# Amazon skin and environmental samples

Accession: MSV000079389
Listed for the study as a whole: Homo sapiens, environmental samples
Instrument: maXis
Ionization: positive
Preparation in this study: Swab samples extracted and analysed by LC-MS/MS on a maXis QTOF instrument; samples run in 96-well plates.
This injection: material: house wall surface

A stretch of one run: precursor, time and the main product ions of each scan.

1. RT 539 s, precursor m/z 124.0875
- ++++ (> 50 %): 124.087
- + (≤ 4 %): 83.060

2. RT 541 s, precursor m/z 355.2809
- ++++ (> 50 %): 355.282
- + (≤ 4 %): 105.072 / 111.121 / 159.121 / 185.083 / 195.045 / 285.181 / 285.305 / 295.130 / 326.201 / 333.203 / 340.346 / 353.220 / 353.354

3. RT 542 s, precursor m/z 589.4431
- ++++ (> 50 %): 589.443
- ++ (4–15 %): 587.414
- + (≤ 4 %): 111.119 / 133.091 / 134.098 / 143.112 / 155.106 / 233.175 / 269.246 / 319.190 / 337.160 / 461.270 / 586.407 / 587.910

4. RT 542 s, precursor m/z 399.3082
- ++++ (> 50 %): 399.310
- ++ (4–15 %): 397.380
- + (≤ 4 %): 95.087 / 101.094 / 127.076 / 129.056 / 143.014 / 191.150 / 193.123 / 205.188 / 219.117 / 257.229 / 397.222 / 397.346

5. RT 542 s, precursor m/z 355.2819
- ++++ (> 50 %): 355.282
- ++ (4–15 %): 353.361
- + (≤ 4 %): 97.063 / 159.121 / 163.105 / 191.018 / 231.016 / 284.298 / 289.099 / 301.151 / 319.283 / 337.291 / 338.263 / 338.347

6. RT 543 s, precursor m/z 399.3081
- ++++ (> 50 %): 399.309
- ++ (4–15 %): 397.382
- + (≤ 4 %): 91.056 / 101.106 / 135.117 / 136.117 / 156.141 / 189.162 / 299.158 / 331.189 / 332.155 / 365.309 / 381.306 / 397.327

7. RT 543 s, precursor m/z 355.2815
- ++++ (> 50 %): 355.281
- + (≤ 4 %): 125.096 / 177.109 / 192.108 / 217.082 / 244.266 / 250.155 / 253.141 / 282.271 / 283.187 / 313.307 / 338.341 / 346.232 / 353.267

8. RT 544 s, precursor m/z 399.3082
- ++++ (> 50 %): 399.309
- + (≤ 4 %): 123.117 / 149.134 / 167.110 / 171.120 / 175.145 / 178.981 / 189.162 / 199.068 / 240.154 / 299.165 / 381.190 / 397.335 / 397.379

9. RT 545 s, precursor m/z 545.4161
- ++++ (> 50 %): 545.417
- ++ (4–15 %): 543.407
- + (≤ 4 %): 97.101 / 119.089 / 130.158 / 133.089 / 139.109 / 257.183 / 267.157 / 291.154 / 311.238 / 343.235 / 419.278 / 458.371

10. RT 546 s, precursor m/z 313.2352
- ++++ (> 50 %): 313.235
- ++ (4–15 %): 165.086 / 277.214 / 311.136 / 311.184
- + (≤ 4 %): 83.047 / 123.121 / 175.151 / 197.091 / 256.110 / 272.170 / 279.204 / 302.183 / 311.220

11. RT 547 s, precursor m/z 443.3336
- ++++ (> 50 %): 443.332
- +++ (15–50 %): 441.298
- ++ (4–15 %): 107.087 / 111.121 / 125.138 / 135.075 / 175.120 / 367.353 / 393.684 / 405.362 / 407.415 / 423.429 / 427.360 / 441.363

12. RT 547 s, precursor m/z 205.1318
- ++++ (> 50 %): 205.132
- +++ (15–50 %): 130.089 / 178.123
- ++ (4–15 %): 95.049 / 124.075 / 144.106 / 158.074 / 160.098 / 162.915 / 164.094 / 189.138 / 197.133

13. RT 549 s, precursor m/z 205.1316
- ++++ (> 50 %): 205.132
- +++ (15–50 %): 130.085 / 160.118 / 162.101 / 178.122
- ++ (4–15 %): 107.083 / 111.082 / 158.084 / 161.088 / 164.120 / 165.115 / 165.135 / 196.135 / 197.178

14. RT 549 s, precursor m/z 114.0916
- ++++ (> 50 %): 114.092
- ++ (4–15 %): 113.107 / 114.068
- + (≤ 4 %): 113.070

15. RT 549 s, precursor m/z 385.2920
- ++++ (> 50 %): 385.293
- ++ (4–15 %): 97.107 / 139.084 / 139.109 / 161.136 / 186.235 / 223.031 / 234.099 / 308.153 / 329.166 / 351.178 / 383.193 / 383.267 / 383.324

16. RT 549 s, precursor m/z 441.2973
- ++++ (> 50 %): 439.373 / 441.294
- +++ (15–50 %): 113.136 / 139.076 / 163.151 / 178.158 / 200.083 / 203.184 / 205.160 / 254.227 / 283.151 / 423.343 / 425.294 / 439.277

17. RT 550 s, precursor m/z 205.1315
- ++++ (> 50 %): 205.132
- +++ (15–50 %): 178.123
- ++ (4–15 %): 130.083 / 135.089 / 143.110 / 144.101 / 149.095 / 150.065 / 164.102 / 174.071 / 179.115 / 186.976 / 187.093 / 188.106

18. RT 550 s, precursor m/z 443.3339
- ++++ (> 50 %): 443.335
- +++ (15–50 %): 441.298
- ++ (4–15 %): 153.162 / 199.075 / 215.180 / 251.238 / 269.167 / 291.165 / 331.265 / 333.113 / 373.125 / 425.331 / 440.380 / 441.373

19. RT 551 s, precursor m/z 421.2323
- ++++ (> 50 %): 421.236
- +++ (15–50 %): 127.146 / 146.981 / 149.024 / 150.032 / 155.102 / 205.162 / 219.185 / 221.051 / 321.146 / 419.276
- ++ (4–15 %): 192.185 / 215.178 / 228.175

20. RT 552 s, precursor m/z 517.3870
- ++++ (> 50 %): 233.113 / 517.386
- +++ (15–50 %): 235.133 / 515.402
- ++ (4–15 %): 110.097 / 124.080 / 143.119 / 175.112 / 196.136 / 217.153 / 261.155 / 333.200 / 409.371 / 515.365

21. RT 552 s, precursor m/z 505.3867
- ++++ (> 50 %): 505.386
- ++ (4–15 %): 97.103 / 121.102 / 208.212 / 235.058 / 237.050 / 257.222 / 349.261 / 463.345 / 467.346 / 491.428 / 503.310 / 503.367 / 503.412

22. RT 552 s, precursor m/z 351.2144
- ++++ (> 50 %): 351.214
- +++ (15–50 %): 151.097 / 333.301 / 349.198
- ++ (4–15 %): 108.075 / 109.100 / 117.086 / 122.075 / 133.082 / 178.065 / 251.121 / 288.302 / 326.201 / 333.204

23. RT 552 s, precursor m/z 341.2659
- ++++ (> 50 %): 341.265
- ++ (4–15 %): 96.090 / 97.063 / 182.155 / 193.153 / 238.140 / 244.129 / 282.278 / 319.222 / 323.199 / 325.203 / 339.182 / 339.214 / 339.346

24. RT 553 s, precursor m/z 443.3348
- ++++ (> 50 %): 443.335
- +++ (15–50 %): 441.306
- ++ (4–15 %): 123.118 / 139.109 / 145.107 / 196.104 / 275.116 / 303.211 / 327.221 / 332.192 / 342.205 / 381.357 / 388.416 / 441.355

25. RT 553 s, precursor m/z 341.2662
- ++++ (> 50 %): 341.266
- ++ (4–15 %): 93.069 / 125.132 / 144.105 / 152.086 / 158.965 / 172.110 / 175.106 / 205.126 / 216.050 / 216.088 / 258.093 / 273.224 / 303.145

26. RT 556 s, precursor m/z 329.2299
- ++++ (> 50 %): 329.232
- +++ (15–50 %): 109.025 / 159.947 / 289.155
- ++ (4–15 %): 193.159 / 202.085 / 207.121 / 211.111 / 268.274 / 269.281 / 295.147 / 311.225 / 313.206 / 327.255

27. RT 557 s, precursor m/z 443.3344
- ++++ (> 50 %): 443.334
- ++ (4–15 %): 123.076 / 139.065 / 149.129 / 190.030 / 211.099 / 225.121 / 245.199 / 279.154 / 301.189 / 381.368 / 387.335 / 441.245 / 441.361

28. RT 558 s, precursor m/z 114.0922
- ++++ (> 50 %): 114.092
- ++ (4–15 %): 96.042

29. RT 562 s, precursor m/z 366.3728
- ++++ (> 50 %): 109.107 / 129.121 / 137.172 / 163.148 / 182.185 / 322.224 / 366.376
- +++ (15–50 %): 184.114 / 254.059 / 254.256 / 288.086 / 303.158 / 324.379 / 351.228

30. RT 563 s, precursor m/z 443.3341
- ++++ (> 50 %): 443.333
- ++ (4–15 %): 105.066 / 123.116 / 125.129 / 133.103 / 174.930 / 192.190 / 204.164 / 208.114 / 213.164 / 235.089 / 263.128 / 405.362 / 441.360
